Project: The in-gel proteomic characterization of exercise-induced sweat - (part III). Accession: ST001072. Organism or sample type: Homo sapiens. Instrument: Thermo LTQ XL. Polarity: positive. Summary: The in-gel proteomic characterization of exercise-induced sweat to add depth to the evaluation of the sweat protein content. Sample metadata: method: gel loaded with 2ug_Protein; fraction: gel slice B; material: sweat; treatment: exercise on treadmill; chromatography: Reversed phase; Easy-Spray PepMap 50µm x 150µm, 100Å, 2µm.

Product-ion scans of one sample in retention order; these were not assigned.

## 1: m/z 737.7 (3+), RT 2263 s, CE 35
403.2=60%,
516.3=29%,
561.0=46%,
589.5=17%,
610.9=18%,
663.4=50%,
664.5=16%,
667.6=19%,
702.4=21%,
711.0=63%,
719.6=25%,
720.4=22%,
726.0=18%,
726.7=46%,
766.7=54%,
774.8=34%,
775.6=17%,
791.5=34%,
840.1=34%,
848.7=46%,
878.6=40%,
896.4=45%,
897.0=28%,
905.2=100%,
953.5=15%,
962.3=42%,
989.0=25%,
991.6=24%,
992.7=19%,
997.8=32%,
1024.8=62%,
1033.0=47%,
1033.8=60%,
1074.6=18%,
1091.6=32%,
1120.7=25%

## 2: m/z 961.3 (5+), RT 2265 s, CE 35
685.4=5%,
702.2=6%,
846.6=6%,
903.4=20%,
944.6=5%,
1144.1=9%,
1148.8=9%,
1204.2=100%,
1237.2=4%

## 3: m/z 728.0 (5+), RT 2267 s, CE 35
379.8=34%,
503.3=20%,
644.4=19%,
648.8=86%,
649.9=20%,
655.9=52%,
672.7=25%,
677.2=85%,
687.8=28%,
691.6=19%,
693.6=38%,
698.8=52%,
710.4=27%,
711.5=35%,
713.8=20%,
714.7=26%,
716.0=74%,
717.3=48%,
745.6=20%,
754.3=23%,
758.5=57%,
762.0=20%,
762.8=23%,
780.1=69%,
811.4=50%,
837.1=24%,
845.5=26%,
864.7=22%,
896.3=22%,
902.6=94%,
931.4=53%,
954.6=46%,
960.5=100%,
983.0=39%,
983.8=26%,
990.9=21%

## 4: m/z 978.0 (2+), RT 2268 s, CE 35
346.4=8%,
587.3=14%,
750.1=7%,
750.7=15%,
751.6=6%,
864.0=7%,
865.0=19%,
873.5=19%,
913.4=52%,
914.6=27%,
921.5=100%,
922.3=87%,
946.1=8%,
947.5=8%,
948.3=7%,
950.2=6%,
950.8=8%,
956.0=8%,
959.3=11%,
959.9=18%,
960.7=73%,
961.5=26%,
1106.9=14%,
1204.4=7%,
1205.6=7%,
1255.8=7%,
1334.9=8%,
1368.8=9%,
1434.9=9%,
1436.0=9%,
1464.9=7%,
1549.1=17%,
1549.9=10%,
1623.0=7%,
1745.1=22%,
1746.0=20%

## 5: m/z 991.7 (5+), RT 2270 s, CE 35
567.6=4%,
746.4=4%,
763.6=5%,
876.5=7%,
878.6=22%,
892.3=5%,
903.0=12%,
927.9=9%,
936.6=6%,
946.3=8%,
947.3=7%,
956.3=7%,
963.6=16%,
964.6=6%,
969.2=14%,
972.4=5%,
973.5=42%,
974.5=29%,
977.3=5%,
978.2=4%,
1127.3=6%,
1181.8=7%,
1186.6=7%,
1204.0=100%,
1205.5=5%,
1206.5=5%,
1228.4=4%,
1249.0=9%,
1284.2=6%,
1285.2=6%,
1304.0=7%,
1349.6=5%,
1350.4=8%

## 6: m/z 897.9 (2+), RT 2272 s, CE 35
447.3=22%,
633.4=11%,
690.4=39%,
759.5=7%,
774.3=7%,
775.5=4%,
777.5=100%,
778.5=7%,
824.3=4%,
859.4=5%,
869.4=8%,
871.1=5%,
872.5=7%,
873.6=5%,
879.5=10%,
880.3=17%,
881.4=4%,
887.4=6%,
982.4=6%,
1000.3=37%,
1003.6=10%,
1018.5=17%,
1087.5=13%,
1105.5=8%,
1144.6=6%,
1330.5=19%,
1348.7=13%,
1567.9=5%

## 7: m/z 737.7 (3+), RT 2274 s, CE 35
403.3=57%,
516.3=45%,
546.6=22%,
561.0=55%,
589.3=21%,
646.6=27%,
663.4=65%,
664.4=24%,
702.2=27%,
711.2=99%,
719.3=26%,
720.4=24%,
725.9=20%,
726.5=63%,
766.6=55%,
774.8=31%,
775.6=29%,
791.5=62%,
839.8=23%,
848.7=44%,
878.5=50%,
896.6=50%,
905.2=100%,
962.2=57%,
988.9=22%,
991.6=36%,
997.8=69%,
1024.4=44%,
1025.2=31%,
1032.9=31%,
1033.5=71%,
1034.4=23%,
1074.6=27%,
1091.6=48%,
1120.6=28%,
1121.5=22%

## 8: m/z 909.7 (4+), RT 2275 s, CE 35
487.9=41%,
745.5=41%,
746.2=42%,
763.4=74%,
764.3=34%,
836.9=33%,
845.8=24%,
864.7=29%,
865.5=32%,
868.8=27%,
869.6=28%,
878.8=62%,
885.6=22%,
887.5=29%,
888.3=51%,
891.8=61%,
892.9=85%,
895.2=41%,
896.4=26%,
897.5=38%,
900.6=36%,
947.3=38%,
948.4=27%,
951.3=38%,
952.9=100%,
953.9=28%,
958.8=87%,
959.5=56%,
983.5=24%,
1008.8=56%,
1045.8=21%,
1065.4=38%,
1116.3=23%,
1201.4=28%,
1202.2=35%,
1332.9=23%

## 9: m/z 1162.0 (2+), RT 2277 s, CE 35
477.1=10%,
964.6=95%,
1014.8=20%,
1015.6=12%,
1016.5=13%,
1032.7=16%,
1033.7=22%,
1035.1=11%,
1040.7=21%,
1052.4=11%,
1087.3=13%,
1089.7=14%,
1110.5=13%,
1122.2=20%,
1126.5=14%,
1130.3=21%,
1130.9=11%,
1133.6=20%,
1134.7=36%,
1135.5=18%,
1136.2=15%,
1139.4=16%,
1141.3=13%,
1143.8=75%,
1144.6=100%,
1145.6=27%,
1280.3=15%,
1307.8=10%,
1341.1=16%,
1342.0=13%,
1359.0=11%,
1359.7=62%,
1444.6=11%,
1472.2=12%,
1520.1=13%,
1846.6=17%

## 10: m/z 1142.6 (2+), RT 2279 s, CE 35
617.4=15%,
760.8=14%,
825.6=15%,
846.5=35%,
891.0=12%,
891.7=15%,
900.3=22%,
910.1=19%,
921.8=17%,
938.6=33%,
939.5=18%,
956.6=13%,
970.1=15%,
978.9=16%,
1009.8=14%,
1013.1=15%,
1029.3=14%,
1030.2=18%,
1116.1=23%,
1124.1=28%,
1124.9=100%,
1125.7=62%,
1129.5=22%,
1183.0=14%,
1190.7=17%,
1203.7=13%,
1272.0=12%,
1321.2=18%,
1323.8=14%,
1346.7=26%,
1438.4=52%,
1667.3=17%,
1802.2=12%,
1819.5=26%,
1820.2=24%,
1820.9=37%

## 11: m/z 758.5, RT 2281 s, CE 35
296.1=6%,
339.0=4%,
357.3=5%,
367.1=12%,
385.1=21%,
409.1=18%,
425.4=6%,
435.2=4%,
452.4=6%,
453.4=8%,
469.5=4%,
470.3=21%,
480.2=37%,
496.2=13%,
498.3=79%,
514.4=12%,
538.2=22%,
574.4=7%,
582.3=6%,
599.3=13%,
609.3=63%,
627.3=100%,
651.3=6%,
722.4=17%,
739.6=6%,
740.5=29%

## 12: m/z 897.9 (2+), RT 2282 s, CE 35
447.3=18%,
633.4=11%,
690.4=38%,
759.5=5%,
774.3=9%,
777.5=100%,
778.5=7%,
860.3=10%,
869.3=12%,
872.5=8%,
873.5=5%,
879.4=8%,
880.3=30%,
884.0=5%,
887.5=8%,
982.5=6%,
999.9=6%,
1000.5=35%,
1003.7=16%,
1018.4=17%,
1069.5=4%,
1087.5=10%,
1105.5=5%,
1144.5=4%,
1240.5=5%,
1330.6=14%,
1348.5=14%

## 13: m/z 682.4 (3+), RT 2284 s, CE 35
247.1=5%,
356.7=7%,
438.3=4%,
468.3=7%,
556.0=10%,
638.2=10%,
649.7=4%,
658.5=9%,
664.2=6%,
665.2=5%,
667.5=16%,
704.6=5%,
712.5=29%,
713.6=8%,
775.9=4%,
778.3=15%,
841.7=7%,
842.7=14%,
891.1=5%,
893.4=7%,
900.3=100%,
901.2=6%,
935.6=7%,
950.3=12%,
970.6=8%,
973.9=6%,
1075.6=7%,
1076.6=4%

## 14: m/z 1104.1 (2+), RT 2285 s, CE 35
878.7=14%,
925.1=12%,
931.8=16%,
933.1=17%,
957.4=12%,
980.5=16%,
990.8=25%,
993.0=16%,
997.9=22%,
1025.0=16%,
1033.6=17%,
1037.4=13%,
1038.8=14%,
1039.8=25%,
1040.8=19%,
1043.5=13%,
1046.1=32%,
1047.5=61%,
1048.4=22%,
1052.6=14%,
1054.7=27%,
1055.3=27%,
1059.5=12%,
1069.7=17%,
1073.2=35%,
1075.1=19%,
1076.3=15%,
1081.5=47%,
1082.2=17%,
1086.0=54%,
1086.9=100%,
1087.6=54%,
1090.2=14%,
1090.9=27%,
1276.6=13%,
1277.6=16%

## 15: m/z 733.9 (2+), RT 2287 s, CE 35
518.2=5%,
536.6=9%,
546.0=6%,
554.6=4%,
561.4=5%,
567.3=6%,
575.4=14%,
579.3=14%,
610.0=12%,
612.0=9%,
619.0=23%,
620.0=5%,
620.7=5%,
636.7=8%,
645.3=8%,
646.0=5%,
647.2=6%,
654.5=22%,
659.3=35%,
668.5=100%,
688.8=5%,
690.1=6%,
705.3=7%,
715.2=12%,
716.1=11%,
717.3=6%,
721.8=6%,
724.9=5%,
757.4=5%,
822.5=6%,
901.2=6%,
921.6=12%,
973.6=9%,
987.5=6%,
1034.6=10%,
1149.6=8%

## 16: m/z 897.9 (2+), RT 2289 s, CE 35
447.3=22%,
633.4=13%,
690.4=42%,
759.7=5%,
774.4=10%,
777.5=100%,
778.5=7%,
859.4=9%,
860.3=4%,
869.3=10%,
871.3=4%,
872.6=8%,
873.6=6%,
879.9=22%,
880.6=12%,
884.1=5%,
887.5=6%,
982.4=6%,
1000.5=42%,
1003.6=12%,
1018.4=19%,
1069.4=5%,
1087.5=13%,
1105.3=7%,
1144.4=5%,
1240.4=8%,
1241.5=7%,
1330.5=16%,
1348.5=12%,
1519.6=5%

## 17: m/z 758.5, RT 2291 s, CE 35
254.1=5%,
296.2=6%,
340.1=4%,
367.2=12%,
374.1=5%,
385.2=16%,
409.0=14%,
427.0=4%,
452.6=6%,
470.3=21%,
478.1=5%,
480.3=30%,
495.7=4%,
496.3=8%,
497.8=24%,
498.4=56%,
514.3=15%,
538.2=22%,
556.5=5%,
574.2=7%,
582.4=4%,
599.3=12%,
608.7=8%,
609.4=58%,
627.4=100%,
651.4=9%,
695.3=5%,
703.3=4%,
704.0=6%,
722.3=22%,
732.1=5%,
736.9=4%,
739.7=10%,
740.5=50%,
741.5=6%,
746.4=4%

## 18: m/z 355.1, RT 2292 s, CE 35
267.0=100%,
284.9=15%,
337.1=6%

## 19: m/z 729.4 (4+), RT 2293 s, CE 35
468.4=12%,
482.4=14%,
496.3=14%,
561.1=38%,
610.7=29%,
642.4=18%,
674.6=21%,
677.7=11%,
679.8=18%,
684.1=58%,
694.5=24%,
695.5=13%,
696.9=12%,
710.8=29%,
711.5=39%,
712.4=15%,
720.9=12%,
741.1=15%,
748.2=41%,
766.6=20%,
779.6=14%,
812.7=21%,
869.9=24%,
878.5=44%,
879.5=12%,
889.5=40%,
890.3=41%,
898.4=100%,
954.0=34%,
954.7=25%,
962.6=30%,
963.4=39%,
991.6=20%,
992.6=11%,
1010.7=12%,
1019.6=16%

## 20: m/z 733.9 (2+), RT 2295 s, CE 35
536.7=9%,
553.3=6%,
575.4=29%,
579.2=12%,
592.3=6%,
593.4=7%,
600.8=6%,
609.9=11%,
611.8=5%,
618.9=18%,
620.5=8%,
645.7=20%,
650.6=15%,
654.5=32%,
659.4=55%,
660.1=14%,
668.4=100%,
703.1=6%,
705.5=7%,
707.3=10%,
711.6=8%,
713.0=9%,
715.3=20%,
716.0=18%,
716.8=17%,
718.3=6%,
721.1=9%,
724.4=7%,
725.2=7%,
888.6=7%,
901.4=8%,
921.5=13%,
922.6=7%,
979.0=6%,
1034.6=14%,
1149.7=8%

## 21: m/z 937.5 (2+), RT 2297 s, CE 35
578.3=10%,
686.5=100%,
687.5=18%,
785.5=16%,
786.5=6%,
788.3=11%,
836.8=12%,
886.6=57%,
887.7=15%,
889.5=6%,
919.6=4%,
970.4=10%,
985.6=12%,
988.5=22%,
989.5=6%,
1071.5=5%,
1086.7=18%,
1087.7=6%,
1152.5=12%,
1153.6=6%,
1170.6=22%,
1171.7=6%,
1188.6=24%,
1189.7=12%,
1296.8=33%,
1297.9=20%

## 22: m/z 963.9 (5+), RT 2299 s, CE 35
903.3=24%,
1147.8=5%,
1152.0=12%,
1204.1=100%,
1308.9=6%

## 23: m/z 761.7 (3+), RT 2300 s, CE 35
373.3=9%,
588.5=9%,
596.9=34%,
605.6=30%,
630.4=11%,
639.3=9%,
644.1=15%,
645.1=9%,
653.1=30%,
662.1=20%,
710.7=12%,
719.1=10%,
719.9=15%,
741.4=11%,
743.5=22%,
744.5=37%,
749.9=68%,
750.5=34%,
834.1=13%,
846.6=15%,
881.8=16%,
890.8=9%,
947.3=26%,
956.2=31%,
961.6=62%,
962.6=16%,
995.1=18%,
1003.8=28%,
1004.5=12%,
1012.8=39%,
1051.8=20%,
1060.3=41%,
1061.0=28%,
1069.4=100%,
1074.7=15%,
1108.7=10%

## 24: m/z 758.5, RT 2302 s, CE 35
254.1=4%,
296.2=6%,
339.2=6%,
357.3=5%,
367.2=16%,
384.7=5%,
385.3=17%,
409.1=16%,
425.3=5%,
435.3=5%,
453.3=10%,
470.2=23%,
480.2=37%,
496.1=16%,
498.2=77%,
514.2=14%,
538.2=25%,
556.3=5%,
574.4=7%,
582.3=5%,
599.4=11%,
609.3=57%,
627.3=100%,
645.4=6%,
651.2=6%,
695.9=6%,
703.5=9%,
712.3=11%,
714.5=6%,
722.4=21%,
723.5=4%,
737.4=6%,
740.3=48%,
741.4=18%,
743.1=7%,
745.8=5%

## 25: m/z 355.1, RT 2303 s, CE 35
267.0=100%,
284.9=15%,
337.1=5%,
339.2=5%

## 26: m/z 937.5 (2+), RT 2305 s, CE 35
578.2=9%,
686.4=100%,
785.5=16%,
788.5=8%,
836.5=16%,
886.5=57%,
889.4=6%,
908.5=13%,
909.6=9%,
918.7=5%,
919.4=14%,
920.3=7%,
970.5=5%,
985.7=16%,
988.4=25%,
1053.6=5%,
1071.4=5%,
1086.7=15%,
1089.6=9%,
1152.6=11%,
1170.6=24%,
1188.7=37%,
1296.8=42%

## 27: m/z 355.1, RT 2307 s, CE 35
267.0=100%,
285.0=13%,
337.1=5%,
339.2=5%

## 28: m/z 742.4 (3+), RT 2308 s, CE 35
417.3=46%,
530.5=42%,
560.8=28%,
589.5=15%,
646.4=21%,
674.7=19%,
677.5=52%,
678.6=24%,
702.4=24%,
711.2=100%,
724.2=19%,
725.3=28%,
730.6=27%,
731.2=51%,
757.6=19%,
766.4=37%,
775.1=37%,
779.4=14%,
805.5=54%,
806.6=15%,
840.2=27%,
848.7=38%,
878.5=36%,
896.8=35%,
905.2=42%,
934.7=16%,
962.7=15%,
991.5=25%,
992.6=16%,
998.0=15%,
1024.4=22%,
1033.0=30%,
1033.7=30%,
1088.6=28%,
1105.5=22%,
1120.6=40%

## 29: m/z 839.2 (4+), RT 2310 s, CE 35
379.8=15%,
605.4=11%,
661.7=14%,
719.4=11%,
758.5=100%,
759.5=18%,
764.8=24%,
770.5=51%,
771.1=66%,
776.1=11%,
794.7=12%,
798.9=12%,
808.0=26%,
808.7=33%,
815.3=10%,
817.3=14%,
821.2=29%,
822.1=16%,
824.5=15%,
825.3=18%,
826.1=96%,
827.1=27%,
854.4=26%,
860.4=41%,
896.5=19%,
910.1=15%,
987.7=23%,
998.8=22%,
999.7=12%,
1007.7=15%,
1016.7=18%,
1060.9=11%,
1077.2=10%,
1255.6=12%,
1290.0=10%,
1299.1=36%

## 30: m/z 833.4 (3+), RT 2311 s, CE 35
503.4=41%,
663.4=100%,
664.4=16%,
743.9=17%,
770.7=10%,
776.6=37%,
777.7=8%,
779.3=17%,
780.1=19%,
788.5=39%,
789.2=17%,
801.3=13%,
802.5=9%,
805.6=19%,
811.8=11%,
815.2=25%,
816.1=25%,
817.2=11%,
818.1=17%,
819.3=14%,
821.8=13%,
853.2=30%,
862.2=30%,
900.6=9%,
909.7=58%,
918.5=47%,
919.1=51%,
923.5=29%,
924.5=10%,
989.8=21%,
994.5=14%,
998.8=61%,
1002.5=9%,
1003.2=15%,
1003.9=13%,
1043.2=11%

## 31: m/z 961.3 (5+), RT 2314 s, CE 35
653.5=4%,
746.6=6%,
903.3=23%,
911.2=8%,
935.4=4%,
938.7=4%,
943.4=4%,
944.9=5%,
1140.2=7%,
1143.8=14%,
1144.7=5%,
1148.4=24%,
1149.1=7%,
1151.6=5%,
1168.8=15%,
1176.7=4%,
1203.5=9%,
1204.2=100%,
1237.1=6%,
1304.0=10%

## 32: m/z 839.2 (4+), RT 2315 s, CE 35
504.5=41%,
596.4=20%,
677.3=44%,
678.3=29%,
690.5=36%,
758.5=87%,
764.5=30%,
765.5=21%,
769.9=22%,
770.7=100%,
808.3=65%,
809.2=20%,
814.0=21%,
820.3=36%,
821.4=92%,
822.3=28%,
823.0=32%,
825.5=71%,
826.1=50%,
826.8=20%,
854.3=25%,
860.3=42%,
910.0=28%,
913.8=36%,
918.8=23%,
919.5=21%,
959.3=20%,
987.7=24%,
998.4=22%,
999.3=22%,
1006.0=34%,
1007.0=27%,
1007.7=74%,
1156.3=31%,
1199.7=52%,
1298.9=36%

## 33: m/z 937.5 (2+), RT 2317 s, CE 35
578.3=9%,
686.5=100%,
687.5=20%,
785.6=16%,
786.7=4%,
788.5=9%,
836.8=17%,
886.6=57%,
887.7=17%,
889.5=6%,
909.4=6%,
919.7=12%,
920.7=6%,
926.3=5%,
970.6=7%,
985.6=10%,
986.5=6%,
988.4=24%,
989.5=11%,
1071.5=5%,
1086.8=14%,
1087.9=4%,
1089.6=8%,
1152.5=14%,
1153.5=5%,
1170.6=18%,
1171.6=11%,
1188.5=18%,
1189.6=9%,
1296.8=32%,
1297.8=16%

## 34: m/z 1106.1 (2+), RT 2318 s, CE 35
551.4=12%,
664.4=14%,
779.7=16%,
878.5=24%,
888.7=16%,
941.3=12%,
956.6=20%,
988.9=18%,
991.4=28%,
992.1=20%,
999.6=13%,
1014.3=13%,
1040.2=23%,
1040.8=12%,
1048.8=14%,
1065.1=13%,
1069.6=13%,
1072.9=15%,
1074.1=18%,
1075.1=13%,
1077.6=18%,
1082.8=18%,
1083.9=13%,
1087.5=100%,
1088.5=94%,
1089.2=19%,
1091.5=67%,
1169.8=13%,
1220.6=20%,
1333.8=29%,
1341.6=12%,
1432.7=38%,
1547.8=37%,
1548.9=12%,
1660.9=26%,
1809.0=13%

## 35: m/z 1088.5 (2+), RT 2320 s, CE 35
529.5=25%,
551.3=25%,
650.5=25%,
701.4=25%,
902.5=23%,
911.6=84%,
931.0=23%,
949.4=36%,
987.6=21%,
1026.4=86%,
1027.5=24%,
1036.3=25%,
1047.6=61%,
1055.9=26%,
1056.7=34%,
1066.2=31%,
1069.8=47%,
1070.7=84%,
1139.5=37%,
1208.7=20%,
1209.7=30%,
1210.7=25%,
1226.7=100%,
1227.8=28%,
1264.6=23%,
1428.8=46%,
1429.8=22%,
1444.8=22%,
1456.8=22%,
1543.6=24%,
1614.8=25%,
1624.5=28%,
1647.8=38%,
1787.8=22%,
1901.6=29%,
1972.9=24%

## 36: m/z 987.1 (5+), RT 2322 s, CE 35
848.1=13%,
911.3=16%,
927.8=23%,
932.3=76%,
933.7=4%,
944.9=4%,
946.3=9%,
956.2=5%,
958.9=5%,
960.6=10%,
967.5=18%,
968.3=19%,
969.4=7%,
975.4=4%,
1007.8=4%,
1013.4=17%,
1038.2=6%,
1050.9=6%,
1074.3=8%,
1076.5=5%,
1080.3=39%,
1094.5=4%,
1113.3=24%,
1124.9=12%,
1126.8=4%,
1155.6=7%,
1180.8=6%,
1183.2=5%,
1189.6=5%,
1190.6=8%,
1204.4=4%,
1207.5=21%,
1208.5=7%,
1210.1=6%,
1236.7=15%,
1242.7=100%

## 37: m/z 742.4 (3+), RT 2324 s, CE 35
417.2=66%,
530.4=56%,
553.6=23%,
560.9=38%,
589.4=31%,
609.3=23%,
674.5=28%,
677.4=92%,
678.5=23%,
702.3=33%,
711.2=100%,
724.4=31%,
725.4=41%,
730.6=35%,
731.2=95%,
766.3=49%,
766.9=33%,
775.2=39%,
805.6=63%,
839.9=39%,
848.3=41%,
849.1=22%,
878.4=46%,
896.5=43%,
905.5=21%,
934.6=22%,
962.4=21%,
991.5=40%,
997.7=21%,
1024.4=25%,
1025.1=32%,
1033.0=46%,
1033.6=48%,
1088.7=25%,
1120.6=39%,
1121.7=24%

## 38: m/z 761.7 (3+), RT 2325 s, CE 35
596.7=23%,
605.4=21%,
606.3=14%,
639.2=9%,
644.3=9%,
652.8=8%,
653.5=21%,
662.2=16%,
710.5=7%,
719.7=16%,
741.5=14%,
743.6=10%,
744.5=28%,
749.7=10%,
750.5=100%,
825.7=8%,
834.3=12%,
846.6=16%,
881.8=7%,
947.4=11%,
956.1=11%,
961.6=48%,
962.6=19%,
994.7=7%,
995.6=8%,
1004.3=24%,
1012.5=9%,
1013.4=34%,
1051.5=7%,
1052.2=8%,
1060.5=40%,
1061.3=19%,
1069.3=77%,
1070.2=37%,
1074.4=15%,
1075.6=9%

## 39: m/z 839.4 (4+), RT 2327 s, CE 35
638.5=22%,
677.3=20%,
709.4=36%,
710.4=14%,
741.6=13%,
758.5=53%,
770.5=88%,
774.3=19%,
794.4=16%,
802.2=22%,
803.3=17%,
807.3=15%,
808.4=44%,
817.2=17%,
820.6=35%,
821.5=24%,
822.1=37%,
825.2=41%,
826.1=100%,
827.2=22%,
829.8=17%,
860.1=30%,
879.4=13%,
898.7=13%,
910.2=20%,
913.2=15%,
919.2=18%,
968.8=14%,
992.6=16%,
1007.5=18%,
1038.9=12%,
1039.8=14%,
1042.3=18%,
1155.3=13%,
1199.8=14%,
1299.0=25%

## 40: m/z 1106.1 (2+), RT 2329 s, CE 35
551.2=13%,
664.4=24%,
779.5=28%,
786.5=13%,
791.5=13%,
878.4=43%,
956.7=41%,
988.7=11%,
990.9=18%,
991.7=28%,
992.6=12%,
999.5=14%,
1032.4=16%,
1034.1=19%,
1041.8=11%,
1073.9=13%,
1076.7=12%,
1083.6=15%,
1087.7=65%,
1088.6=100%,
1089.4=68%,
1091.6=66%,
1092.6=14%,
1220.7=37%,
1221.7=17%,
1333.8=63%,
1334.7=25%,
1420.6=21%,
1421.6=12%,
1432.7=41%,
1547.9=51%,
1549.0=40%,
1660.8=19%,
1661.8=12%,
1774.8=22%,
1808.7=18%
